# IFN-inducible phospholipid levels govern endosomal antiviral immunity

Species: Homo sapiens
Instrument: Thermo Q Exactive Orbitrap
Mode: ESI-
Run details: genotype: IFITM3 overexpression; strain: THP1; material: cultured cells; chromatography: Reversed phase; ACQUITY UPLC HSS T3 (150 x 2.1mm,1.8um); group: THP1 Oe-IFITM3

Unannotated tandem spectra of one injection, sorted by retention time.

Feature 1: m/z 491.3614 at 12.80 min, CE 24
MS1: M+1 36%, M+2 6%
+++ > 30 %	70.0468, 92.0750, 130.8298, 355.0749, 378.0106, 480.8935

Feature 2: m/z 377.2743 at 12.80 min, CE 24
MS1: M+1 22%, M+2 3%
+++ > 30 %	61.9870, 92.0757, 124.9419, 244.2549, 263.7351, 266.8114, 339.7514
++ 10–30 %	63.8862

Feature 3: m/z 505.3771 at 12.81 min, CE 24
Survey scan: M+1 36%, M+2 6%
+++ > 30 %	59.0125
+ ≤ 10 %	445.3558, 459.3264

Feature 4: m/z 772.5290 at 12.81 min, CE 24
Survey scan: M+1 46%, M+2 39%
+++ > 30 %	279.2332, 283.2427, 327.2336
++ 10–30 %	61.9870, 92.0721, 92.0772, 280.2370, 328.2382, 462.2986, 624.1407, 712.5298, 713.5574, 772.5324
+ ≤ 10 %	84.0293, 134.9152, 216.7830, 254.0487, 329.2462

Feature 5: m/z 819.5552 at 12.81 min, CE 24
+++ > 30 %	61.9871, 281.2493
++ 10–30 %	112.9842, 116.9276, 253.2185, 282.2525, 627.5197, 758.6179, 759.6182
+ ≤ 10 %	59.0126, 92.0742, 254.2207, 255.2344, 279.2333, 280.2365, 301.2174, 309.2808, 628.5210, 743.5475, 744.5526, 760.6183

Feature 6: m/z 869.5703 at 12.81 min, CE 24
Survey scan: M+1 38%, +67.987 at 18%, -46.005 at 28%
+++ > 30 %	61.9871, 112.9846
++ 10–30 %	89.0232, 92.0752, 301.2181, 648.6326
+ ≤ 10 %	93.9458, 113.0229, 122.8889, 255.2337, 281.2495, 794.5659

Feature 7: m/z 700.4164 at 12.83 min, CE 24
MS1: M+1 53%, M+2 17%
+++ > 30 %	61.9870
++ 10–30 %	92.0750, 281.2501
+ ≤ 10 %	106.9243, 120.1416, 255.2356, 322.7077

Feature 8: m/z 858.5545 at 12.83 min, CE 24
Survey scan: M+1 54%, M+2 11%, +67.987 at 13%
+++ > 30 %	127.0003, 797.6550, 798.6644
++ 10–30 %	92.0749, 168.0425
+ ≤ 10 %	61.9870, 71.0125, 78.9577, 83.0241, 89.0231, 101.0234, 119.0339, 129.8545, 179.0557, 237.9925, 281.2496, 291.8842, 329.2486, 358.0634, 649.6379, 695.2365, 799.6634, 810.6789

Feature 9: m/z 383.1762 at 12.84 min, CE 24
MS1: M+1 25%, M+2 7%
+++ > 30 %	59.0125, 323.1547
++ 10–30 %	92.0762, 297.1541, 325.1872
+ ≤ 10 %	61.9868, 68.0522, 70.9777, 183.1409

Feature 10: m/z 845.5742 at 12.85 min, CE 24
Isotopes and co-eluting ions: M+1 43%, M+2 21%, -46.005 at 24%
+++ > 30 %	61.9871, 112.9847
++ 10–30 %	83.0238, 141.0164, 279.2330, 280.2369, 281.2503
+ ≤ 10 %	59.0125, 92.0743, 127.0000, 143.9905, 282.2531, 283.2654, 301.2169, 303.2339, 321.2461, 554.9041, 640.6317, 687.5532, 769.5635, 771.6393

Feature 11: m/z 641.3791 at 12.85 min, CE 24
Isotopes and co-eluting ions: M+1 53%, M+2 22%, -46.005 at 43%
+++ > 30 %	92.0758, 463.2732, 505.3205
++ 10–30 %	318.2895, 615.2727

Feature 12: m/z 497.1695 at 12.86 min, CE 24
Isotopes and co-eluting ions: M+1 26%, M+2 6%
+++ > 30 %	497.1676
++ 10–30 %	61.9870, 111.0527, 121.9301, 137.9201, 143.9495, 231.9643, 300.3206, 329.0281

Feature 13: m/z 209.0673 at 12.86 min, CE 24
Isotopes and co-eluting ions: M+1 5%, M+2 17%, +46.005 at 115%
+++ > 30 %	76.9687, 191.0564, 207.0128, 209.0669
++ 10–30 %	59.0124, 89.9242, 90.9224, 92.0766, 119.9619, 128.8318, 164.8949, 177.8596

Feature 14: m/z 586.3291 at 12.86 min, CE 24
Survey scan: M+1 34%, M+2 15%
+++ > 30 %	61.9870
++ 10–30 %	255.2340
+ ≤ 10 %	51.1060, 60.7775, 64.6405, 73.8993, 249.4683

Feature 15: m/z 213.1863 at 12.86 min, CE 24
+++ > 30 %	213.1862
++ 10–30 %	59.0124, 61.9870, 168.9890, 180.0337, 180.8595, 211.1719
+ ≤ 10 %	50.9487, 62.0862, 78.9729, 92.0757, 106.9371, 124.9575, 128.0341, 135.9410, 191.0590, 209.8887

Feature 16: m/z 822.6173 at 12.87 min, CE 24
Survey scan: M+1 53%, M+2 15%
+++ > 30 %	61.9871
+ ≤ 10 %	92.0733, 116.9274, 281.2474, 301.2181

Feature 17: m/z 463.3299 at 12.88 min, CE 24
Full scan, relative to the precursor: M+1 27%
+++ > 30 %	59.0125, 61.9871
++ 10–30 %	92.0729
+ ≤ 10 %	126.0807, 217.2107, 226.2382

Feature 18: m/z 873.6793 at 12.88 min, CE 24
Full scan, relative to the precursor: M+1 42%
+++ > 30 %	61.9871
++ 10–30 %	112.9846, 116.9276, 141.0163
+ ≤ 10 %	83.0237, 89.0233, 116.9716, 127.0010, 281.2494, 684.4084, 741.6188, 798.6509

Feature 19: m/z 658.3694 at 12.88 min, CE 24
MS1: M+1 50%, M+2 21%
+++ > 30 %	61.9871
++ 10–30 %	92.0739
+ ≤ 10 %	101.1340, 236.9162, 286.8876, 328.1641, 331.3054, 356.3939, 419.7185, 583.4894, 588.9677

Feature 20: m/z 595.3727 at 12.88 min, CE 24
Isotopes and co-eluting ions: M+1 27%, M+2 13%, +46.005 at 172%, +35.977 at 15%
+++ > 30 %	61.9871, 62.0300, 85.0095, 93.0389, 206.0405, 463.2730, 464.2686, 505.3234

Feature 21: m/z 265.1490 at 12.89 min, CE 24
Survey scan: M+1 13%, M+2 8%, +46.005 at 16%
+++ > 30 %	265.1488
++ 10–30 %	61.9871, 97.9930
+ ≤ 10 %	81.0795, 217.2464

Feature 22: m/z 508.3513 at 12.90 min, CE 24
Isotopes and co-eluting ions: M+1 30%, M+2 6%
+++ > 30 %	59.0125, 61.9870
+ ≤ 10 %	60.0159, 92.0731, 150.9085, 410.9145

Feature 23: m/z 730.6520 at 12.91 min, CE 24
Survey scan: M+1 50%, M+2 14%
+++ > 30 %	83.0238, 281.2482
++ 10–30 %	61.9869, 282.2516
+ ≤ 10 %	205.0044, 376.3216, 429.5156, 540.9207

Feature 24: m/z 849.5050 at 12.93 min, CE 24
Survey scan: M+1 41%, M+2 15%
+++ > 30 %	61.9870, 116.9276, 301.2169
++ 10–30 %	89.0233, 92.0718, 146.9656, 257.2274, 283.2643, 302.2216, 327.2343
+ ≤ 10 %	59.0125, 64.0259, 64.8962, 143.9902, 255.2334, 316.0050, 380.2360

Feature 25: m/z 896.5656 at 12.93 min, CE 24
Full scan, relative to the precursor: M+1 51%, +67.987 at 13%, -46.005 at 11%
+++ > 30 %	112.9847
++ 10–30 %	83.0240, 467.1095, 482.8951
+ ≤ 10 %	67.9324, 93.0728, 108.0567, 127.1111, 138.0714, 301.2195, 791.8172

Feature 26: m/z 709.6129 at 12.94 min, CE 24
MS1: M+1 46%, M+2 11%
+++ > 30 %	61.9871

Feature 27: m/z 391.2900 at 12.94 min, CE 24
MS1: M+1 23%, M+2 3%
+++ > 30 %	59.0125

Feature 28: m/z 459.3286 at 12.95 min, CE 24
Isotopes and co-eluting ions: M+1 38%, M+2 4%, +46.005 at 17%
+++ > 30 %	459.3288
+ ≤ 10 %	51.0374, 61.9871, 92.0734, 236.0516

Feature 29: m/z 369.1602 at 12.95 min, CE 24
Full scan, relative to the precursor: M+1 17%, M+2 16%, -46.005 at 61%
+++ > 30 %	61.9871, 92.0727, 282.0323, 311.1682, 339.7457

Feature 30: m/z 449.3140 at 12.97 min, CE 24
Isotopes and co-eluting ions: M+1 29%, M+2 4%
+++ > 30 %	89.0372, 92.0750, 150.1772, 269.0354
